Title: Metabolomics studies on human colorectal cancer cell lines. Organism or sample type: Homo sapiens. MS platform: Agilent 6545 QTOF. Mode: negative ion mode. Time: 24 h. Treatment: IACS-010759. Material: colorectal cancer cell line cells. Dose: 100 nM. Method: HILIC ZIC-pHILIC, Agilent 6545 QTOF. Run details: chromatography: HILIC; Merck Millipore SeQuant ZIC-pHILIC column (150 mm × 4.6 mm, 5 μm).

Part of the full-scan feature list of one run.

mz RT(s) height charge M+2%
105.017 175 3.1e3 - -
217.997 176 7.0e3 - -
471.966 176 4.2e3 - -
175.020 176 3.0e3 - -
352.076 176 1.0e4 - -
122.981 177 2.4e3 - -
130.017 179 9.5e3 - -
209.009 179 2.3e3 - -
135.985 179 2.8e3 - -
86.011 180 1.0e4 - -
352.098 180 4.8e3 - -
128.021 181 8.9e3 - -
128.035 181 4.3e3 - -
326.050 181 3.6e3 - -
112.015 181 3.5e3 - -
250.978 181 2.9e3 - -
235.026 181 2.8e3 - -
326.030 182 7.3e3 - -
374.086 183 2.2e3 - -
126.905 183 8.4e3 - -
188.035 183 2.7e3 - -
126.919 184 4.4e3 - -
120.053 185 6.3e3 - -
373.104 185 3.7e3 - -
906.627 185 3.1e3 - -
115.921 185 2.4e3 - -
480.969 185 2.4e3 - -
238.146 185 2.3e3 - -
894.546 185 2.2e3 - -
293.196 186 4.0e3 - -
138.034 186 2.5e3 - -
99.045 186 2.3e3 - -
394.975 187 9.1e3 - -
394.997 187 5.1e3 - -
794.508 187 4.9e3 - -
904.614 187 2.8e3 - -
823.546 187 2.3e3 - -
856.511 187 3.0e3 - -
907.632 188 2.3e3 - -
466.332 189 4.7e3 - -
796.524 189 3.3e3 - -
223.188 191 2.3e3 - -
535.282 191 3.8e3 - -
494.993 192 5.1e3 - -
796.538 192 3.5e3 - -
475.311 192 2.4e3 - -
798.539 193 2.5e3 - -
489.276 193 8.1e3 1 -
844.945 193 4.5e3 - -
771.511 193 3.3e3 - -
250.980 193 2.4e3 - -
733.508 193 2.2e3 - -
891.591 194 7.4e3 - -
901.576 194 5.0e3 - -
489.299 194 4.3e3 - -
900.585 194 3.2e3 - -
839.482 194 2.9e3 - -
367.356 194 2.7e3 - -
879.593 194 2.4e3 - -
706.481 194 2.2e3 - -
808.506 195 1.0e4 - -
916.598 195 9.7e3 1 24
841.529 195 6.7e3 - -
745.497 195 6.6e3 - -
1191.765 195 5.1e3 1 39
699.978 195 3.7e3 - -
395.266 195 2.9e3 - -
711.491 195 2.4e3 - -
860.579 195 7.8e3 - -
713.490 195 4.7e3 2 -
851.576 195 3.4e3 - -
666.057 195 3.2e3 - -
712.986 195 3.0e3 - -
66.020 195 2.8e3 - -
395.387 195 2.2e3 - -
813.545 196 9.8e3 - -
673.482 196 8.4e3 - -
855.501 196 8.3e3 1 -
801.560 196 3.7e3 - -
618.580 196 3.3e3 - -
904.641 196 2.8e3 - -
675.492 196 2.5e3 - -
735.513 196 2.3e3 - -
937.575 196 2.2e3 - -
657.428 196 2.2e3 - -
803.571 197 9.2e3 - -
907.532 197 8.0e3 1 -
809.514 197 6.1e3 - -
839.546 197 4.7e3 - -
719.486 197 3.6e3 - -
739.505 197 3.4e3 - -
591.607 197 2.4e3 - -
739.539 197 2.4e3 - -
903.585 197 2.2e3 - -
665.624 197 2.2e3 - -
807.541 197 1.1e4 - -
473.398 197 9.6e3 1 -
534.487 197 6.5e3 - -
831.499 197 4.2e3 - -
894.942 197 3.7e3 - -
879.587 197 3.4e3 - -
890.675 197 3.3e3 - -
797.547 197 3.3e3 - -
353.211 197 3.1e3 - -
533.385 197 2.7e3 - -
419.075 197 2.6e3 - -
923.607 197 2.2e3 - -
535.517 198 1.1e4 - -
815.560 198 1.1e4 - -
893.565 198 1.0e4 - -
395.243 198 5.6e3 - -
563.502 198 4.7e3 - -
712.483 198 4.4e3 - -
561.503 198 3.5e3 - -
882.610 198 3.4e3 - -
647.463 198 3.1e3 - -
283.205 198 3.1e3 - -
1175.770 198 2.8e3 1 -
656.423 199 6.9e3 - -
878.596 199 5.4e3 - -
784.512 199 4.4e3 - -
734.509 199 4.2e3 - -
664.623 199 4.1e3 - -
592.581 199 3.4e3 - -
644.596 199 3.4e3 - -
758.496 199 3.3e3 - -
331.000 199 3.1e3 - -
380.999 199 2.7e3 - -
550.517 199 2.6e3 - -
673.622 199 2.6e3 - -
529.461 199 9.6e3 - -
830.590 199 9.1e3 1 -
721.498 199 8.7e3 - -
769.554 199 6.9e3 - -
634.640 199 5.0e3 - -
877.601 199 4.7e3 - -
832.506 199 4.6e3 - -
508.471 199 4.1e3 - -
810.674 199 4.0e3 - -
851.554 199 3.8e3 - -
383.351 199 3.5e3 - -
900.608 199 3.3e3 1 -
757.584 199 3.1e3 - -
731.537 199 2.6e3 - -
759.562 199 2.3e3 - -
130.993 200 9.7e3 - -
738.510 200 7.7e3 - -
808.547 200 7.0e3 - -
730.548 200 5.3e3 - -
591.580 200 5.0e3 - -
771.567 200 4.4e3 - -
712.504 200 4.1e3 - -
741.535 200 4.1e3 - -
632.594 200 3.4e3 - -
827.560 200 3.4e3 - -
645.448 200 3.3e3 - -
522.515 200 2.7e3 - -
675.635 200 2.7e3 - -
339.222 201 9.5e3 - -
699.496 201 9.0e3 - -
823.580 201 7.3e3 - -
727.540 201 6.8e3 - -
659.507 201 6.6e3 1 -
880.600 201 4.8e3 - -
853.574 201 4.3e3 - -
755.568 201 3.7e3 - -
782.579 201 2.8e3 - -
674.508 201 2.7e3 - -
908.634 201 2.4e3 - -
580.509 201 2.2e3 - -
832.588 202 1.1e4 - -
253.216 202 7.7e3 - -
854.585 202 6.7e3 1 -
828.575 202 6.7e3 - -
326.187 202 6.4e3 - -
421.225 202 6.0e3 - -
717.556 202 5.8e3 - -
535.547 202 5.8e3 - -
112.986 202 4.6e3 - -
753.553 202 4.1e3 - -
530.463 202 4.1e3 - -
600.502 202 4.0e3 1 -
671.463 202 3.8e3 - -
495.244 202 3.8e3 - -
825.660 202 3.2e3 - -
920.600 202 3.2e3 1 -
688.488 202 3.2e3 - -
421.250 202 3.2e3 - -
922.612 202 3.1e3 - -
183.012 202 2.6e3 - -
645.598 202 2.3e3 - -
295.002 202 2.2e3 - -
650.639 202 9.3e3 1 24
740.526 202 8.5e3 - -
634.610 202 8.2e3 - -
285.221 202 6.2e3 - -
329.248 202 5.5e3 - -
877.620 202 5.4e3 - -
698.502 202 5.3e3 - -
622.609 202 4.4e3 - -
